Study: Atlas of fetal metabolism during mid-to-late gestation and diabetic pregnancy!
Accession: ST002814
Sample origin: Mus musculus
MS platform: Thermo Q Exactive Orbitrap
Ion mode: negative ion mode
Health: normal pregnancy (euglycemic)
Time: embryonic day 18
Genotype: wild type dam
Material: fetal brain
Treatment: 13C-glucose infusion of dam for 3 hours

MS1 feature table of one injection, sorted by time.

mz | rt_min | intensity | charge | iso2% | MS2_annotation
136.023 | 9.23 | 2.9e6 | 1 | - |
116.006 | 9.23 | 7.5e5 | - | - |
168.990 | 9.23 | 4.1e5 | 1 | - |
230.990 | 9.23 | 3.4e5 | - | - |
314.905 | 9.23 | 3.4e5 | - | - |
275.021 | 9.23 | 3.1e5 | - | - |
316.953 | 9.23 | 2.5e5 | 1 | 21 |
71.012 | 9.23 | 2.4e5 | - | - |
238.976 | 9.23 | 2.2e5 | 1 | - |
390.900 | 9.23 | 2.0e5 | - | - |
412.881 | 9.23 | 1.9e5 | - | - |
289.033 | 9.28 | 7.9e5 | 1 | 24 |
387.009 | 9.28 | 4.1e5 | 1 | 26 |
189.051 | 9.33 | 4.0e5 | 1 | - |
133.028 | 9.33 | 2.6e5 | - | - |
135.028 | 9.44 | 5.4e6 | - | - |
207.014 | 9.44 | 3.6e6 | 1 | 2 |
565.046 | 9.49 | 3.4e6 | 1 | 24 |
568.056 | 9.49 | 6.9e5 | 1 | 23 |
314.018 | 9.49 | 5.9e5 | 1 | 5 |
404.013 | 9.49 | 4.2e5 | 1 | - |
571.066 | 9.49 | 3.6e5 | 1 | 6 |
665.214 | 9.49 | 2.1e5 | 1 | 9 |
124.006 | 9.55 | 4.8e5 | - | - |
500.971 | 9.55 | 2.3e5 | 1 | - |
505.987 | 9.61 | 9.4e6 | 1 | 5 |
402.994 | 9.61 | 3.7e6 | 1 | 4 |
527.956 | 9.61 | 3.2e6 | 1 | 15 |
263.475 | 9.61 | 1.8e6 | 2 | - |
195.991 | 9.61 | 1.6e6 | 1 | 4 |
152.001 | 9.61 | 2.9e5 | - | - |
603.964 | 9.61 | 2.5e5 | - | - |
516.972 | 9.61 | 2.5e5 | 2 | - |
264.473 | 9.61 | 2.2e5 | - | - |
625.931 | 9.61 | 2.1e5 | 1 | 19 |
362.050 | 9.66 | 5.6e5 | 1 | - |
241.011 | 9.66 | 5.1e5 | 1 | - |
356.999 | 9.72 | 3.1e5 | - | - |
259.022 | 9.77 | 2.9e6 | 1 | 6 |
265.042 | 9.77 | 2.2e5 | - | - |
241.059 | 9.83 | 1.0e6 | 1 | 2 |
563.112 | 9.83 | 7.1e5 | 1 | 13 |
401.060 | 9.88 | 5.4e6 | 1 | 4 |
461.026 | 9.88 | 3.1e5 | 1 | - |
303.083 | 9.94 | 2.2e7 | 1 | 3 |
285.072 | 9.94 | 3.4e6 | 1 | 2 |
607.173 | 9.94 | 3.2e6 | 1 | 10 | C22H31N4O16-
151.037 | 9.94 | 1.8e6 | 2 | - |
489.075 | 9.94 | 7.2e5 | 1 | 10 |
130.031 | 9.94 | 5.4e5 | - | - |
402.010 | 9.99 | 6.4e5 | - | - |
325.065 | 9.99 | 4.6e5 | 1 | - |
184.984 | 9.99 | 3.6e5 | 1 | 5 |
146.045 | 10.10 | 3.5e5 | 1 | - |
190.035 | 10.10 | 3.2e5 | 1 | - |
289.067 | 10.16 | 5.4e5 | 1 | - |
535.083 | 10.21 | 1.9e5 | 2 | - |
611.143 | 10.27 | 5.1e6 | 1 | 10 |
305.068 | 10.27 | 1.1e6 | 2 | - |
633.127 | 10.27 | 4.3e5 | 1 | 8 |
236.023 | 10.27 | 4.0e5 | 1 | 4 |
353.004 | 10.27 | 2.7e5 | 1 | - |
709.119 | 10.27 | 2.1e5 | 1 | 15 |
96.959 | 10.38 | 6.6e5 | - | - |
88.987 | 10.38 | 4.5e5 | - | - |
261.072 | 10.44 | 7.3e5 | 1 | - |
247.057 | 10.44 | 2.7e5 | 1 | - |
246.061 | 10.44 | 2.3e5 | - | - |
270.925 | 10.49 | 5.7e5 | - | - |
174.936 | 10.49 | 3.9e5 | - | - |
138.969 | 10.49 | 2.0e5 | - | - |
118.941 | 10.49 | 1.9e5 | - | - |
216.909 | 10.49 | 1.9e5 | - | - |
194.927 | 10.55 | 1.2e6 | - | - |
194.936 | 10.55 | 2.1e5 | - | - |
482.960 | 10.67 | 1.4e6 | 1 | 5 |
442.016 | 10.67 | 1.1e6 | 1 | 4 |
173.008 | 10.67 | 6.9e5 | - | - |
504.929 | 10.67 | 5.4e5 | 1 | 13 |
251.961 | 10.67 | 3.6e5 | 2 | - |
174.011 | 10.67 | 2.2e5 | - | - |
191.019 | 10.73 | 1.4e7 | - | - |
192.022 | 10.73 | 4.9e6 | - | - |
193.025 | 10.73 | 4.1e6 | - | - |
194.029 | 10.73 | 1.2e6 | - | - |
111.007 | 10.73 | 3.9e5 | - | - |
195.032 | 10.73 | 3.6e5 | 1 | - |
338.988 | 10.83 | 6.2e5 | 1 | 10 |
481.976 | 10.95 | 3.2e5 | 1 | 4 |
166.053 | 11.35 | 8.2e5 | - | - |
129.018 | 11.53 | 3.8e5 | - | - |
579.026 | 11.53 | 2.9e5 | 1 | 14 |
173.008 | 11.53 | 2.0e5 | - | - |
521.982 | 11.65 | 2.5e5 | 1 | 5 |
172.957 | 11.94 | 9.8e5 | - | - |
94.979 | 12.06 | 1.6e6 | - | - |
166.053 | 12.06 | 9.0e5 | - | - |
145.097 | 12.11 | 5.7e6 | 1 | - |
319.063 | 12.11 | 5.7e5 | - | - |
169.097 | 12.11 | 3.5e5 | 1 | - |
185.090 | 12.11 | 2.6e5 | 1 | - |
313.185 | 12.11 | 2.3e5 | 1 | - |
203.088 | 12.11 | 2.0e5 | 1 | 14 |
194.905 | 12.17 | 1.2e6 | - | - |
116.927 | 12.17 | 1.2e6 | - | - |
342.043 | 12.33 | 1.2e6 | 1 | 3 | C11H13NNaO10-
320.214 | 12.33 | 3.8e5 | 1 | - |
192.022 | 12.33 | 3.1e5 | - | - |
110.023 | 12.33 | 2.9e5 | - | - |
193.025 | 12.33 | 2.7e5 | - | - |
319.914 | 12.33 | 2.6e5 | - | - |
320.062 | 12.38 | 5.4e7 | 1 | 3 |
302.051 | 12.38 | 1.0e7 | 1 | 3 |
641.131 | 12.38 | 3.7e6 | 1 | 10 |
159.526 | 12.38 | 3.4e6 | 2 | - |
240.051 | 12.38 | 1.0e6 | 1 | - |
663.114 | 12.38 | 9.1e5 | 1 | 7 |
419.987 | 12.38 | 8.8e5 | 1 | 4 |
216.050 | 12.38 | 5.6e5 | 1 | - |
418.039 | 12.38 | 3.1e5 | 1 | - |
128.526 | 12.38 | 2.7e5 | - | - |
146.045 | 12.38 | 2.4e5 | - | - |
111.007 | 12.38 | 2.2e5 | 1 | - |
319.998 | 12.43 | 3.5e5 | 1 | - |
424.035 | 12.43 | 3.3e5 | 1 | - |
342.031 | 12.43 | 2.5e5 | 1 | 11 |
84.008 | 12.54 | 2.2e5 | - | - |
364.026 | 12.54 | 2.1e5 | 1 | - |
173.103 | 12.66 | 3.1e6 | 1 | 1 |
131.081 | 12.66 | 1.9e5 | 1 | - |
194.905 | 12.71 | 8.7e5 | - | - |
195.085 | 12.71 | 3.7e5 | 1 | - |
172.957 | 12.88 | 1.1e6 | - | - |
94.979 | 12.94 | 1.5e6 | - | - |
94.979 | 13.41 | 1.4e6 | - | - |
238.891 | 13.88 | 6.2e5 | - | - |
94.979 | 14.06 | 1.3e6 | - | - |
318.857 | 14.12 | 4.6e5 | - | - |
94.992 | 14.12 | 2.4e5 | - | - |
94.992 | 14.83 | 3.3e5 | - | - |
250.947 | 15.06 | 2.1e5 | - | - |
122.966 | 15.94 | 5.0e5 | - | - |
94.992 | 16.24 | 4.4e5 | - | - |
100.984 | 16.47 | 9.2e6 | - | - |
400.867 | 16.53 | 2.2e6 | 1 | 2 |
334.895 | 16.53 | 1.3e6 | 1 | - |
347.885 | 16.53 | 9.8e5 | 1 | - |
367.881 | 16.53 | 9.3e5 | 1 | - |
612.795 | 16.53 | 6.3e5 | 1 | - |
440.859 | 16.53 | 5.5e5 | 1 | 13 |
506.831 | 16.53 | 4.9e5 | 1 | - |
824.724 | 16.53 | 4.7e5 | 1 | 5 |
559.813 | 16.53 | 2.6e5 | - | - |
579.808 | 16.53 | 2.1e5 | - | - |
294.903 | 16.58 | 1.5e6 | 1 | 2 |
718.759 | 16.58 | 2.9e5 | - | - |
665.777 | 16.58 | 2.5e5 | - | - |
930.688 | 16.58 | 2.4e5 | 1 | - |
228.931 | 16.64 | 2.9e6 | 1 | 1 |
312.914 | 16.64 | 4.1e5 | 1 | - |
100.984 | 16.70 | 1.3e7 | 1 | 1 |
122.966 | 16.70 | 8.9e6 | 1 | 1 |
188.938 | 16.70 | 5.0e6 | 1 | 1 |
166.956 | 16.70 | 3.3e6 | 1 | 1 |
184.967 | 16.70 | 2.9e6 | 1 | 2 |
144.974 | 16.70 | 2.7e6 | 1 | 1 |
140.977 | 16.70 | 2.5e6 | 1 | 1 |
206.949 | 16.70 | 1.5e6 | 1 | - |
162.959 | 16.70 | 1.3e6 | - | - |
408.854 | 16.70 | 3.7e5 | - | - |
171.959 | 16.70 | 3.4e5 | - | - |
80.010 | 16.70 | 3.2e5 | - | - |
272.921 | 16.70 | 3.1e5 | - | - |
355.872 | 16.70 | 2.8e5 | - | - |
145.982 | 16.70 | 2.6e5 | - | - |
375.868 | 16.70 | 2.4e5 | - | - |
628.769 | 16.70 | 2.1e5 | - | - |
416.841 | 16.76 | 7.7e5 | - | - |
350.869 | 16.76 | 4.9e5 | - | - |
456.833 | 16.76 | 2.5e5 | - | - |
522.805 | 16.76 | 2.0e5 | - | - |
244.905 | 16.82 | 1.3e6 | 1 | 6 |
310.877 | 16.82 | 7.2e5 | - | - |
432.815 | 16.82 | 4.6e5 | - | - |
288.895 | 16.82 | 2.4e5 | - | - |
204.912 | 16.87 | 3.6e6 | 1 | 7 |
72.968 | 16.87 | 2.7e6 | - | - |
326.851 | 16.87 | 5.6e5 | - | - |
448.789 | 16.87 | 3.9e5 | - | - |
366.843 | 16.87 | 2.9e5 | - | - |
138.940 | 16.93 | 5.9e6 | 1 | 7 |
182.930 | 16.93 | 3.5e6 | 1 | 7 |
200.941 | 16.93 | 1.3e6 | 1 | 7 |
95.984 | 16.93 | 1.2e6 | - | - |
260.879 | 16.93 | 1.1e6 | - | - |
156.951 | 16.93 | 8.1e5 | - | - |
304.869 | 16.93 | 3.2e5 | - | - |
464.762 | 16.93 | 2.4e5 | - | - |
382.817 | 16.93 | 2.4e5 | - | - |
342.825 | 16.99 | 5.0e5 | - | - |
282.887 | 16.99 | 3.2e5 | - | - |
72.968 | 17.04 | 6.2e6 | - | - |
220.886 | 17.04 | 4.3e6 | 1 | 14 |
276.853 | 17.04 | 1.0e6 | 1 | 19 |
320.843 | 17.04 | 7.7e5 | 1 | 19 |
358.799 | 17.04 | 5.1e5 | - | - |
116.924 | 17.04 | 3.4e5 | - | - |
420.799 | 17.04 | 2.8e5 | - | - |
116.958 | 17.10 | 2.5e7 | 1 | 7 |
160.948 | 17.10 | 9.5e6 | 1 | 7 |
198.904 | 17.10 | 6.6e6 | 1 | 14 |
236.860 | 17.10 | 5.0e6 | 1 | 21 |
154.914 | 17.10 | 4.4e6 | 1 | 12 |
139.974 | 17.10 | 2.3e6 | - | - |
95.984 | 17.10 | 1.9e6 | - | - |
216.915 | 17.10 | 1.2e6 | 1 | 15 |
336.817 | 17.10 | 9.9e5 | 1 | 30 |
298.861 | 17.10 | 8.8e5 | 1 | 18 |
260.905 | 17.10 | 8.5e5 | 1 | 16 |
292.827 | 17.10 | 5.2e5 | - | - |
74.966 | 17.10 | 4.8e5 | - | - |
254.871 | 17.10 | 4.6e5 | - | - |
172.925 | 17.10 | 3.6e5 | - | - |
374.772 | 17.10 | 2.5e5 | - | - |
398.817 | 17.10 | 2.0e5 | - | - |
72.968 | 17.16 | 6.1e6 | - | - |
436.773 | 17.16 | 3.5e5 | - | - |
116.972 | 17.21 | 2.6e5 | - | - |
116.992 | 17.21 | 2.6e5 | - | - |
116.926 | 17.27 | 2.0e5 | - | - |
94.979 | 17.33 | 1.4e6 | - | - |
166.053 | 17.61 | 5.8e5 | - | - |
94.992 | 18.19 | 5.6e5 | - | - |
122.966 | 18.55 | 2.2e5 | - | - |
94.992 | 18.67 | 6.2e5 | - | - |
94.992 | 19.26 | 6.3e5 | - | - |
94.979 | 19.73 | 1.0e6 | - | - |
94.992 | 20.43 | 6.6e5 | - | - |
250.947 | 20.49 | 2.8e5 | - | - |
94.992 | 20.89 | 6.5e5 | - | - |
172.969 | 21.76 | 2.8e5 | - | - |
94.992 | 21.88 | 6.5e5 | - | - |
90.970 | 22.63 | 2.9e5 | - | - |
156.942 | 22.63 | 2.4e5 | - | - |
94.992 | 22.86 | 4.0e5 | - | - |
128.996 | 22.86 | 3.4e5 | - | - |
116.927 | 22.91 | 3.1e5 | - | - |
194.905 | 22.91 | 3.0e5 | - | - |
311.168 | 22.91 | 2.2e5 | 1 | 5 |
328.924 | 22.91 | 2.2e5 | 1 | 11 |
172.957 | 22.97 | 1.0e6 | - | - |
94.979 | 23.08 | 2.0e6 | - | - |
128.996 | 23.13 | 3.7e5 | - | - |
94.979 | 23.55 | 2.0e6 | - | - |
135.944 | 23.79 | 6.0e5 | - | - |
94.979 | 23.85 | 2.0e6 | - | - |
137.939 | 24.03 | 2.3e5 | 1 | 15 |
128.996 | 25.84 | 4.1e5 | - | - |
94.979 | 26.20 | 1.2e6 | - | - |
128.996 | 26.31 | 3.9e5 | - | - |
94.979 | 26.91 | 1.0e6 | - | - |
